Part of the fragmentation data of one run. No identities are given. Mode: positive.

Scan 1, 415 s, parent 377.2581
MZ | Relative intensity
:-: | :-:
101.0674 | 681
109.0994 | 881
149.1331 | 836
187.0273 | 754
210.9982 | 681
240.9357 | 881
266.9442 | 817
290.0888 | 699
333.2234 | 600
355.2484 | 999

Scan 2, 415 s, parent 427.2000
MZ | Relative intensity
:-: | :-:
101.0656 | 187
149.0991 | 179
165.0573 | 192
202.1103 | 194
281.2449 | 181
312.1887 | 253
317.2265 | 163
365.2559 | 212
386.7801 | 247
425.2858 | 999

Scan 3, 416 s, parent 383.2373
MZ | Relative intensity
:-: | :-:
107.0718 | 999
162.1332 | 364
187.0277 | 282
230.9300 | 291
269.2043 | 314
301.1025 | 220
303.2893 | 514
338.8750 | 282
342.6938 | 390
364.2496 | 341

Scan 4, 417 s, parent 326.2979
MZ | Relative intensity
:-: | :-:
107.0843 | 587
267.1597 | 440
301.1540 | 394
303.1844 | 999
303.2114 | 458
304.1859 | 779
305.2198 | 752
310.2886 | 770
316.1686 | 527
316.2358 | 399

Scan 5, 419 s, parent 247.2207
MZ | Relative intensity
:-: | :-:
103.0764 | 35
121.0995 | 26
145.1183 | 33
149.0160 | 45
164.1175 | 24
177.1462 | 31
221.1472 | 38
229.2158 | 999
229.2816 | 39
230.2185 | 193

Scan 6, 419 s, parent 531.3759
MZ | Relative intensity
:-: | :-:
200.1201 | 272
255.0436 | 259
267.1609 | 356
303.1870 | 999
321.1890 | 318
349.2078 | 278
398.2764 | 295
495.3715 | 451
529.3434 | 630
529.6307 | 308

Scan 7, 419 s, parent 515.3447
MZ | Relative intensity
:-: | :-:
273.1940 | 155
285.1716 | 450
303.1499 | 166
303.1817 | 999
304.1948 | 212
305.2224 | 279
321.1938 | 321
334.1576 | 167
495.3842 | 230
513.3685 | 325

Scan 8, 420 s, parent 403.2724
MZ | Relative intensity
:-: | :-:
111.0489 | 835
129.0506 | 860
130.0572 | 598
181.0716 | 933
239.2392 | 672
272.2496 | 761
365.1834 | 590
384.7344 | 999
394.7509 | 679
401.2216 | 925

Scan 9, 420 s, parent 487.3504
MZ | Relative intensity
:-: | :-:
244.1611 | 376
274.8945 | 379
293.1434 | 345
353.3657 | 283
404.2623 | 325
467.2156 | 619
467.7966 | 341
468.2270 | 360
469.2088 | 329
485.1091 | 999

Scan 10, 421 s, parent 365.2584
MZ | Relative intensity
:-: | :-:
82.0651 | 535
227.2002 | 999
228.2030 | 519
234.0496 | 442
267.0759 | 568
300.8918 | 841
316.9201 | 606
317.1876 | 410
342.0199 | 486
347.3143 | 699

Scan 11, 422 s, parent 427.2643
MZ | Relative intensity
:-: | :-:
89.0570 | 131
133.0882 | 91
151.0950 | 610
152.0967 | 98
193.0497 | 50
219.2101 | 47
225.1055 | 46
347.3141 | 999
348.3169 | 294
425.2853 | 361

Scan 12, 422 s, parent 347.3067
MZ | Relative intensity
:-: | :-:
130.0455 | 414
133.0942 | 410
151.0974 | 999
192.9626 | 300
265.2453 | 285
311.2318 | 414
328.2256 | 312
331.3045 | 293
340.7045 | 281
345.2736 | 340

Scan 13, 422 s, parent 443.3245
MZ | Relative intensity
:-: | :-:
143.0624 | 198
219.8930 | 147
233.0638 | 118
270.1355 | 131
311.2949 | 173
347.3146 | 999
348.3182 | 176
378.8940 | 198
390.1238 | 124
408.2758 | 178

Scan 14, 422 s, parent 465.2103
MZ | Relative intensity
:-: | :-:
271.1884 | 146
287.1936 | 154
333.2332 | 117
359.2422 | 172
369.2934 | 160
370.3012 | 97
377.2595 | 125
403.2701 | 348
404.2708 | 132
465.2166 | 999

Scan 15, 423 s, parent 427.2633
MZ | Relative intensity
:-: | :-:
121.1043 | 128
133.0859 | 184
151.0952 | 593
152.1005 | 209
181.0842 | 126
294.8646 | 110
322.8856 | 134
347.3168 | 999
348.3091 | 476
425.2846 | 556

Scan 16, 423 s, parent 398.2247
MZ | Relative intensity
:-: | :-:
149.0224 | 999
150.0283 | 92
224.0697 | 88
233.1188 | 105
240.0999 | 136
252.0644 | 123
266.0784 | 126
267.0871 | 108
268.0954 | 231
314.1384 | 90

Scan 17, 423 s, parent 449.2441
MZ | Relative intensity
:-: | :-:
147.0673 | 42
297.1687 | 32
297.2450 | 46
369.2967 | 999
370.3010 | 145
371.2981 | 51
393.1848 | 47
413.3285 | 41
414.3474 | 46
431.3467 | 47

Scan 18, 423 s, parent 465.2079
MZ | Relative intensity
:-: | :-:
133.0859 | 370
271.1887 | 684
287.1905 | 574
311.8795 | 370
315.2166 | 384
369.2973 | 999
385.2728 | 589
392.2436 | 381
403.2750 | 399
449.2554 | 608

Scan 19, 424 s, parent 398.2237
MZ | Relative intensity
:-: | :-:
149.0228 | 999
150.0263 | 101
233.1154 | 193
240.1013 | 288
252.0675 | 91
266.0814 | 75
267.0887 | 101
268.0974 | 155
296.1258 | 200
369.1949 | 64

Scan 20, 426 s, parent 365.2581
MZ | Relative intensity
:-: | :-:
151.0755 | 583
264.0106 | 166
278.1393 | 541
309.1261 | 465
312.1913 | 999
347.3122 | 485

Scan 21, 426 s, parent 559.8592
MZ | Relative intensity
:-: | :-:
147.0940 | 111
255.2294 | 999
256.2319 | 217
283.2597 | 171
293.8643 | 129
311.2973 | 108
312.2986 | 108
435.3045 | 102
493.1992 | 117
557.3818 | 107

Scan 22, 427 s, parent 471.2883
MZ | Relative intensity
:-: | :-:
89.0581 | 70
133.0825 | 102
195.1240 | 146
343.2285 | 63
373.7087 | 57
391.3407 | 999
392.3456 | 121
393.3486 | 92
469.2863 | 98
469.3133 | 67

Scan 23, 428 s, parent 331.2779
MZ | Relative intensity
:-: | :-:
140.9986 | 266
185.0167 | 286
221.2217 | 314
239.2369 | 744
270.9272 | 286
295.2057 | 269
311.1921 | 720
313.2721 | 999
314.2753 | 388
329.2065 | 335

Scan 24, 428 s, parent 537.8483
MZ | Relative intensity
:-: | :-:
103.0763 | 116
221.1464 | 107
255.2315 | 978
256.2329 | 221
311.2872 | 112
426.2391 | 105
452.2806 | 112
457.3476 | 999
458.3544 | 439
477.3260 | 116

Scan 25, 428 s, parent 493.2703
MZ | Relative intensity
:-: | :-:
133.0848 | 34
147.0994 | 25
195.1320 | 20
211.2170 | 21
255.2313 | 613
256.2354 | 58
317.2615 | 20
413.3237 | 999
414.3289 | 224
415.3333 | 42

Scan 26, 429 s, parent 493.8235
MZ | Relative intensity
:-: | :-:
103.0738 | 112
147.1024 | 27
211.2043 | 51
235.1692 | 24
255.2312 | 999
256.2319 | 116
377.2157 | 27
380.7191 | 29
413.3241 | 401
414.3272 | 125

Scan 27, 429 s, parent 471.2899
MZ | Relative intensity
:-: | :-:
95.0865 | 98
159.0639 | 78
195.1198 | 360
211.2055 | 109
255.2296 | 724
256.2393 | 107
257.2383 | 100
391.3430 | 999
392.3359 | 118
471.2861 | 87

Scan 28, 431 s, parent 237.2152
MZ | Relative intensity
:-: | :-:
81.0699 | 187
95.0818 | 280
98.0677 | 228
107.0835 | 230
123.1147 | 232
135.1158 | 243
139.1487 | 214
150.1324 | 189
219.2097 | 999
220.2131 | 199

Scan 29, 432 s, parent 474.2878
MZ | Relative intensity
:-: | :-:
140.0742 | 195
202.0904 | 170
255.2305 | 999
256.2284 | 275
350.7697 | 224
363.1938 | 153
413.3430 | 167
419.2321 | 212
471.2891 | 355
472.2915 | 186

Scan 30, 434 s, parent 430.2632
MZ | Relative intensity
:-: | :-:
129.0500 | 205
161.1302 | 229
255.2338 | 999
256.2438 | 211
263.2389 | 226
335.1390 | 216
345.3520 | 213
357.2311 | 234
428.3350 | 344
428.4250 | 213

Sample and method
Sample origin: Homo sapiens
MS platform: maXis
Extract: ethanol-water 1:1
Material: facial skin swab
Method: C18 reverse phase, ESI positive, maXis
Clinical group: healthy
Dataset: Shiseido skin samples
